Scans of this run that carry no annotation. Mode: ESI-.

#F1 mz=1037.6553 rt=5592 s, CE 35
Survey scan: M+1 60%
1019.4976 94
991.5804 100
977.7556 57
903.6564 48

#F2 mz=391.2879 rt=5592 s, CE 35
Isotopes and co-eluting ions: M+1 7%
373.2951 52
347.2337 4
345.8640 6
345.1437 100
337.2499 8
327.3919 12
293.1151 3

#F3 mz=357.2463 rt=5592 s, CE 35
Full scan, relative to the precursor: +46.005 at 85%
341.3700 8
339.2534 100
315.3870 4
313.1910 10
299.2957 6
297.1432 4
285.1165 3
273.2436 5
271.2526 8
243.1302 7
229.2530 5
215.0917 4
185.0465 4

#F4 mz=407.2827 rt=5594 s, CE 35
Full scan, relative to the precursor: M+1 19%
389.3650 100
343.3285 9
329.3828 3

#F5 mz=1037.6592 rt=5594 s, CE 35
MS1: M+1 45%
1012.7734 22
950.0182 85
914.9447 73
792.4974 100
779.3010 36
755.8163 17
707.0658 26
667.5555 75
649.5343 26

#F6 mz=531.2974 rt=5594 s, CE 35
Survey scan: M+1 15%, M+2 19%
513.7231 10
496.2044 12
487.2110 3
485.2559 6
481.4396 100
243.0548 5

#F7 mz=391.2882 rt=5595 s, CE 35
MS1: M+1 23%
373.2227 39
345.2100 100
331.7687 3
327.3497 11
247.1586 3

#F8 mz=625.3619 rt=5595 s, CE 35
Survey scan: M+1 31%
609.8044 5
607.6371 17
606.3207 10
597.3562 6
589.4118 16
581.1497 16
579.3403 5
565.1793 4
541.2775 25
487.3820 6
481.3802 100
455.0104 7
371.1458 5
355.2647 8

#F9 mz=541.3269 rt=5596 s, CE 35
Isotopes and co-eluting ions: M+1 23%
482.3940 100
481.5249 19

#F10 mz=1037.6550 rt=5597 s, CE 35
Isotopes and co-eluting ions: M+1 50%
1006.5867 100
987.8430 32
964.9447 15
953.4030 9
933.1127 20
899.5558 23
898.9020 27
782.9998 16
781.8901 11
730.1970 50
641.5483 23
635.2808 8
541.3108 15

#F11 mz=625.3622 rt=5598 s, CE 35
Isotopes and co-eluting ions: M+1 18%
610.7272 4
607.3768 8
606.6985 6
589.6462 7
588.9706 5
587.2274 4
581.3970 5
578.9629 4
557.2315 8
541.1419 29
506.2414 6
481.3721 100
480.2499 7
256.1147 4

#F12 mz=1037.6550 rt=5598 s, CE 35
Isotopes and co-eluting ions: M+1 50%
1021.5428 100
1020.3622 95
979.0664 73
962.4683 10
844.6376 36

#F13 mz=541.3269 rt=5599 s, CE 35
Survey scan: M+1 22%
482.3932 100
481.3947 22

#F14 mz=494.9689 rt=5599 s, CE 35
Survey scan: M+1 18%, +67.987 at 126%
477.3943 5
476.3493 3
458.3130 3
431.1294 100

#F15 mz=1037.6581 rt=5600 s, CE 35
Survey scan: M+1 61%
1019.9479 41
1019.0516 18
994.5271 74
931.1255 28
857.6721 45
756.2947 100
699.6741 82

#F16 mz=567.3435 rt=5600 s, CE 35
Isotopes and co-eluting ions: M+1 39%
550.2023 9
533.2798 3
507.4459 100

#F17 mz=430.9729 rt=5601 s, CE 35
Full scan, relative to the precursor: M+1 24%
413.9100 20
412.9804 92
411.1189 44
408.9318 14
387.3059 37
386.2050 23
363.1140 17
342.3994 25
339.2295 29
281.1129 100
269.0786 36
231.1988 26
168.9737 83
167.0665 15

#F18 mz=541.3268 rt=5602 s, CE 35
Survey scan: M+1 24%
482.4777 100
481.5180 19

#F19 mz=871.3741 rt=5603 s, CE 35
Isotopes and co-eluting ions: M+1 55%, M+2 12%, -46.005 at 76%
853.7456 28
834.3056 36
827.2449 29
824.6525 42
823.9676 100
819.4718 39
811.1071 33
778.4849 33
717.5942 50
701.6652 56
615.3177 36
598.7078 41
538.9769 39
417.3841 41

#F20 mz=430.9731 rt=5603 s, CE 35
413.4977 26
411.3210 10
399.3324 10
387.2473 41
386.3497 13
384.6585 9
383.8628 13
374.3206 14
357.7080 10
342.2902 9
281.1100 100
279.2221 10
269.1529 15
169.1136 65

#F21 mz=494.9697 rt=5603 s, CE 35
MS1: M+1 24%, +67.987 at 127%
477.2386 5
476.2586 5
431.0901 100

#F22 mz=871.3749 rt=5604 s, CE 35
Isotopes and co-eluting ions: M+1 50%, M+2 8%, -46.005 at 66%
853.4341 60
843.0120 100
839.5526 47
826.2956 74
824.3121 89
809.3862 46
791.5911 47
786.9644 65
739.6340 53
729.9034 70
726.5320 72
725.2220 80
697.5029 48
457.2184 53

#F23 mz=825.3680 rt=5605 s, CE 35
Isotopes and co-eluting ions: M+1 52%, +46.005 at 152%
807.4280 6
780.7209 3
747.5600 4
693.4468 64
675.3033 6
563.3044 43
545.3170 15
443.2383 7
431.1382 4
311.1714 7
269.1158 100

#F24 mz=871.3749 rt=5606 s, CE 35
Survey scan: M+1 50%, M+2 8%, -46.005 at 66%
839.4788 40
826.3996 58
810.5247 27
807.4665 59
799.6317 34
784.4013 25
734.9695 39
690.4689 100
653.3570 36
649.3990 65
616.4180 51
603.8472 24
541.3627 67
275.2640 51

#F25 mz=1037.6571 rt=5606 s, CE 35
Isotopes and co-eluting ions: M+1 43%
865.5840 100
862.7222 15
860.0455 10
706.3140 22

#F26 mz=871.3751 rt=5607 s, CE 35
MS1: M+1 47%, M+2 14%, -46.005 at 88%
853.3787 96
835.0617 27
828.7292 93
825.2216 54
775.6359 43
722.6966 39
694.3316 34
626.1878 38
625.2773 100
623.4954 22
617.8146 63
599.0407 22
536.4602 61
494.5210 34

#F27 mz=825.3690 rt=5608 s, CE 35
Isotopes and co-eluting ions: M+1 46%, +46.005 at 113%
807.3620 6
789.5768 3
781.4142 4
693.4294 46
675.5997 4
563.3111 32
545.2639 15
443.1646 7
311.1852 5
269.0679 100
267.9861 4

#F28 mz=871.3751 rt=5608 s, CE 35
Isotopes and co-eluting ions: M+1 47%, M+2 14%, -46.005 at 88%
853.7355 91
838.6719 31
827.5957 94
826.1964 27
800.6552 32
704.2866 38
685.4418 61
675.0715 47
663.1540 39
627.5719 100
577.2303 77
540.2150 61
497.1182 95
479.6559 55

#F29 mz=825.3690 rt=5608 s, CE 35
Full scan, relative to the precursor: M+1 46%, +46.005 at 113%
694.5192 18
693.4330 40
675.4900 7
564.4280 10
563.2633 41
546.1423 6
545.3471 21
443.1866 8
311.2075 4
270.1315 16
269.0876 100
268.0836 3

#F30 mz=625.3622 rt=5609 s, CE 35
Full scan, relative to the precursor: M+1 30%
606.9638 20
590.2133 4
581.3015 12
580.0994 4
578.2957 4
565.6512 4
563.1949 6
561.4756 7
541.3437 22
487.3199 12
481.4756 100
480.8430 15
371.4185 10
353.3855 8

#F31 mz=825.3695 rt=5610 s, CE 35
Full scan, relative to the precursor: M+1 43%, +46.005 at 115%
693.4748 52
675.4163 7
563.2462 35
545.2795 20
443.2299 7
311.0983 5
269.0830 100
267.9988 3

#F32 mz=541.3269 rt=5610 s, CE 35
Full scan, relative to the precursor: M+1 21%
483.4776 100
482.4092 24
481.3722 15

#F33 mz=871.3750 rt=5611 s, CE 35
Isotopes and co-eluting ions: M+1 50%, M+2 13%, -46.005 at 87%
854.6740 31
839.7297 62
824.9904 100
798.3738 47
775.2990 52
725.7933 35
689.0878 84
684.3789 51
540.1810 49
481.5641 50
479.2247 35
478.3807 41
475.4855 79
459.9618 82

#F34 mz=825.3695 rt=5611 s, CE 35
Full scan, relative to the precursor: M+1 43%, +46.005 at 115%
694.4575 13
693.4722 42
676.6725 3
675.4055 4
564.2220 9
563.2598 36
546.3165 4
545.2599 16
443.1232 9
270.1818 16
269.1056 100

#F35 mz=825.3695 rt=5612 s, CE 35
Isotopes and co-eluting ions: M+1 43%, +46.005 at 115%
791.0695 9
695.5809 25
694.4715 51
693.4315 8
565.3335 14
564.2303 53
563.1473 21
546.3560 11
545.2797 21
443.2405 9
311.0245 7
271.1423 16
270.1306 73
269.1165 100

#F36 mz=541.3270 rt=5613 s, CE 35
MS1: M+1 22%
483.4886 100
482.5058 21
481.3734 12

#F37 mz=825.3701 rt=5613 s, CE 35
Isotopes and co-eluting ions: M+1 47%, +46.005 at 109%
694.5322 16
693.4440 36
675.6013 4
564.2679 8
563.2518 37
546.2738 3
545.3140 22
443.1397 5
311.1911 4
270.0736 19
269.0471 100

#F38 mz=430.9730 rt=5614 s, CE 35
416.1027 22
412.8289 73
387.1540 52
375.3890 8
349.2992 9
343.3873 19
341.2006 13
328.2831 11
285.0468 8
281.0256 72
269.1226 38
232.1635 13
231.0800 15
169.0251 100

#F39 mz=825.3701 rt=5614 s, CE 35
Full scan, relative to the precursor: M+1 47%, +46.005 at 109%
809.7523 10
763.2606 8
695.4427 21
694.3199 77
676.2856 5
565.2709 6
564.2300 28
563.3226 21
546.2192 17
545.2910 13
444.3004 5
271.1395 9
270.0690 81
269.0331 100

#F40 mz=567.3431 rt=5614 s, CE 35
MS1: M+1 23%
550.7114 12
550.0802 14
524.7352 4
522.5173 5
508.4364 100
507.4655 38
479.6941 3
328.0660 4

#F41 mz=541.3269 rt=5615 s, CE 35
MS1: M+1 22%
483.3964 100
482.5649 27
481.3158 9

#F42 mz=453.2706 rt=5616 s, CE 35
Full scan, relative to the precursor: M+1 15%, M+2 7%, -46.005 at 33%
435.1308 5
407.4506 100

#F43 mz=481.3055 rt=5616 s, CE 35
255.2754 100

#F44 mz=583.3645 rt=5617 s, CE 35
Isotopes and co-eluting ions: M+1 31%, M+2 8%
540.4606 27
536.6118 44
519.0402 22
495.5579 28
481.4668 72
479.9413 39
467.3016 27
441.1340 28
401.2101 34
391.3596 100
373.4417 31
357.1658 55
353.2812 30
335.1727 65

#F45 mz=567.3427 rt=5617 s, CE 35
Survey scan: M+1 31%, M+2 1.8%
550.8762 7
549.9393 9
532.1207 11
521.9482 4
508.4310 100
507.5856 23
333.2353 4
282.1961 5

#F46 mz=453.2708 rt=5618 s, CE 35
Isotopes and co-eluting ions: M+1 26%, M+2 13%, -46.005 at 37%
435.0286 4
407.3489 100

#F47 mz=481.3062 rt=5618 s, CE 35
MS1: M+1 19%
255.2234 100

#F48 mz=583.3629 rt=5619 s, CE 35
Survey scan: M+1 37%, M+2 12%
565.3539 100
539.5044 30
537.6028 38
536.8642 18
519.2968 16
510.3401 13
481.5061 39
469.5699 13
463.4370 17
411.3978 16
409.3785 37
391.4139 72
353.3564 32
335.0939 80

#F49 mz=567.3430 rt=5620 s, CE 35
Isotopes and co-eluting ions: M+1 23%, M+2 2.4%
550.8062 4
550.0673 4
532.5151 4
524.4045 3
522.2553 6
508.3553 100
507.3011 7

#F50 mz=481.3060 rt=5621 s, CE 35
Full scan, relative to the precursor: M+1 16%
463.5459 100
462.6807 29
451.9952 14
445.3683 11
438.8303 15
437.1568 11
435.2383 89
411.3987 13
407.6596 8
327.2766 11
299.1850 11
256.3040 39
243.0269 61
225.1282 77

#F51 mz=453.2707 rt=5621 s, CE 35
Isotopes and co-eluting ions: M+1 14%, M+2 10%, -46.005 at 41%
435.0801 5
407.3409 100

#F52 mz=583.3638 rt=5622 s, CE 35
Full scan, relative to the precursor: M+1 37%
565.3386 34
541.5452 20
540.1973 26
539.4527 48
537.4379 65
527.3751 18
481.4888 100
391.4059 76
353.3959 63
345.1174 22
335.0555 73
317.3121 27
307.1259 36
239.2252 46

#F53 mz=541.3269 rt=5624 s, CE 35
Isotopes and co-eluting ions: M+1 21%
481.3893 100

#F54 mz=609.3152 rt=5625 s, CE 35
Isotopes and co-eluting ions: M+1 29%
591.1658 84
572.8558 34
571.2446 31
565.3978 100
563.1190 51
511.7617 32
454.4080 33
445.1714 90
444.0302 31
435.2595 30
420.4849 36
371.0602 48
352.4047 43
351.2476 43

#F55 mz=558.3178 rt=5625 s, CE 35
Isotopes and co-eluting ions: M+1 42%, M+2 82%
551.1608 13
540.7252 22
540.0443 5
524.6007 6
522.2202 11
514.0567 24
508.3306 100
486.2809 28
481.2903 86
479.5089 19
468.3870 10
389.2673 14
373.3528 12
313.3882 30

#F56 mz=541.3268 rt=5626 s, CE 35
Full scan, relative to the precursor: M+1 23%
481.3925 100

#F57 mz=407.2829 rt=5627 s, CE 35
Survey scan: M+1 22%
389.3651 100
343.3842 6

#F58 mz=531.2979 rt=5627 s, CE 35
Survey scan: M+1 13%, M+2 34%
513.7061 8
496.3376 28
495.1097 8
481.4918 100
327.8378 4

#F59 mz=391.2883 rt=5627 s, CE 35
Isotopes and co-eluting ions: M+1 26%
375.4495 6
373.4238 56
372.7497 10
347.2604 12
345.2611 100
337.3498 9
327.3480 14

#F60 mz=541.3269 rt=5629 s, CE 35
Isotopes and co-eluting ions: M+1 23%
481.3610 100

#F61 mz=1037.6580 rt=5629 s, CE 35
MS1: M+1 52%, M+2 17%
1007.7346 100
723.2574 32
668.3810 24
439.2236 67

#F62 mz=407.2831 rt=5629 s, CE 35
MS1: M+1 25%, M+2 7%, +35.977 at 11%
389.3667 100

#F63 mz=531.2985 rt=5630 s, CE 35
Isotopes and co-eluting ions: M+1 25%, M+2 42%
517.3971 4
514.4436 4
513.4871 7
512.5490 3
496.3597 20
490.5325 3
487.3455 11
481.4031 100
469.0498 4
454.9630 3
449.5447 3
267.0203 4

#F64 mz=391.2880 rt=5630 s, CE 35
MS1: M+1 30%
375.3354 4
374.3857 7
373.3527 51
355.3176 5
347.4195 6
345.2343 100
337.1915 4
327.3729 14
255.2777 3

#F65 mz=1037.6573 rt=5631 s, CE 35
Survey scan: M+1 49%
1023.0820 33
975.2825 100
950.6929 67
899.3110 63
839.6504 65
812.9069 15
775.5890 75
707.4558 65

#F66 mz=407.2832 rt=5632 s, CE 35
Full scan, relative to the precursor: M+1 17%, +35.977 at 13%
389.3778 100
343.3267 8

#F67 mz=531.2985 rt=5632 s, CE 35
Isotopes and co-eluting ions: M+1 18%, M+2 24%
513.8030 5
496.1436 29
495.4042 5
494.2980 3
487.6566 4
481.3597 100
480.4037 6
452.4260 4
401.2542 4
397.3593 5
383.2683 4
358.9216 7
334.7018 3
242.9483 6

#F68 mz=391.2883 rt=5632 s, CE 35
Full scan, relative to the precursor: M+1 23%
373.3866 82
372.3249 4
345.2335 100
337.2345 8
327.3452 19

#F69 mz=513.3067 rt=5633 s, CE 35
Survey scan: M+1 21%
498.4033 6
495.9208 6
495.0660 11
490.9481 4
483.2814 3
481.5685 4
469.5027 8
467.3319 100
460.5386 7
456.9525 5
453.4438 23
425.2844 4
235.1372 3

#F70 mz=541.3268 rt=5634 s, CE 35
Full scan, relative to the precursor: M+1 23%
482.4023 100
481.3941 18

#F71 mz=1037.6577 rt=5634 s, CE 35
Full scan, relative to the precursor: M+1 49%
1019.8645 93
949.7275 25
901.1802 100
727.4423 60

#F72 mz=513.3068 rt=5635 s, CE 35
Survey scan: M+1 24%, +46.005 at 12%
507.2499 10
495.8024 7
494.8738 12
469.4175 16
467.7897 6
467.1556 100
451.9507 5
427.4060 5
407.1545 5
397.2559 3
339.1928 5
337.2333 5
188.9930 5

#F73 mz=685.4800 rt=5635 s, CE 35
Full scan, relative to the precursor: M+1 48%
670.6652 3
668.4938 24
650.4291 5
635.5620 5
626.3959 12
624.8818 3
623.3085 3
571.5036 5
461.2636 5
424.3762 6
423.2800 18
279.2938 100
256.3213 12
255.2937 30

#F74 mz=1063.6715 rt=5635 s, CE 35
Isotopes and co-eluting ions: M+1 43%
1017.2124 99
957.7496 100
937.4633 90
805.2838 15
431.0836 68

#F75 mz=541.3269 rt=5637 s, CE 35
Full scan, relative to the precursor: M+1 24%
482.4838 100
481.3933 22

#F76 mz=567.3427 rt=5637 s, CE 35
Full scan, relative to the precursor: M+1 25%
507.4157 100

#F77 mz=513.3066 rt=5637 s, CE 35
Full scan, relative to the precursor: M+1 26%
495.1826 43
477.5847 15
469.4314 16
467.3381 100
458.3279 14
453.4132 25
425.4059 9
379.1693 5
374.4629 9
319.1174 8
317.1068 8
303.3474 12
215.0078 10
168.1593 5

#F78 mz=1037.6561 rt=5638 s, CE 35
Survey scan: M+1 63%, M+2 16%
1020.2739 55
631.1465 19
596.4823 18
520.3877 100
494.8359 13

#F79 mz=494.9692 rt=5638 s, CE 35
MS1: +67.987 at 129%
477.2385 4
458.2261 5
456.2980 5
431.0915 100

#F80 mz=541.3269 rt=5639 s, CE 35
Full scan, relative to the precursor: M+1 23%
482.3848 100
481.5398 23

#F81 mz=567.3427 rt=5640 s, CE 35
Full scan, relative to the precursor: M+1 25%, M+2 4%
507.4311 100

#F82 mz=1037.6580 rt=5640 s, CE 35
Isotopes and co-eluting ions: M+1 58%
1022.7578 100
1021.1027 48
1020.1362 30
876.6207 60
817.5514 19

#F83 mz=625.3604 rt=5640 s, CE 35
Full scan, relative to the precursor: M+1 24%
607.3792 31
583.1823 7
581.2949 52
580.0225 7
561.1759 6
553.0693 7
541.1676 12
531.9589 9
523.4040 6
481.4334 100
471.2495 7
469.3763 6
455.0400 8
267.1095 6

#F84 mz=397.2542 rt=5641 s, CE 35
379.8296 17
379.1838 43
359.2305 36
355.3075 15
353.2016 100
351.1010 23
335.2661 12
333.2581 27
307.1091 14
277.2783 12
203.1583 8
193.1306 28
181.1081 8
134.1200 9

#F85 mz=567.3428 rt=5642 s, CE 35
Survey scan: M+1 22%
507.4293 100

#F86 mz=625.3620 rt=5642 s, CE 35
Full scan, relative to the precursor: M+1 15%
609.4749 11
607.5245 29
606.8010 7
581.1899 8
579.2950 5
571.1932 6
561.2532 6
541.2791 24
534.0513 5
523.6136 5
493.1853 4
481.5099 100
480.3954 6
393.0774 4

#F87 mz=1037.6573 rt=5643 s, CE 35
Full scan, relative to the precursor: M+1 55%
994.4751 64
916.5193 64
781.2023 100
771.6389 77
765.6339 100
624.6140 29
519.5952 31

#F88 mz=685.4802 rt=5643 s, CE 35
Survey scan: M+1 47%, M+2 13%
668.6269 12
651.7769 4
640.4402 8
625.7303 3
606.3327 3
566.3593 4
480.5561 4
423.2761 15
420.4565 3
279.3505 100

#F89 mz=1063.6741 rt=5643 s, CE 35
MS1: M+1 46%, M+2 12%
1045.6038 37
1044.9456 100
1026.8953 23
1019.2430 54
869.7914 48
857.5559 35
815.4601 14
793.5709 15
751.7666 38
729.5369 7

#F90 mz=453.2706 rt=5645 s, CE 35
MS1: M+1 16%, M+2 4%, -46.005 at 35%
436.0744 7
408.3131 100
407.3131 9

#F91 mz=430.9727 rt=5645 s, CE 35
413.1056 100
411.2484 8
388.2372 12
387.3377 9
385.1719 12
372.3004 6
370.9439 11
357.4281 10
341.2584 9
328.3963 14
308.9499 7
281.0331 41
261.1128 8
168.8761 46

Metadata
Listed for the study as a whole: Petroselinum crispum, blank sample
Instrument: LTQ-FT (Thermo Fisher Scientific)
Sample: tissue: root; cultivar: Paramount; organism: Petroselinum crispum; treatment: cultivation shelf grown, 15N labeled
Dataset: LC-MS analysis of parsley
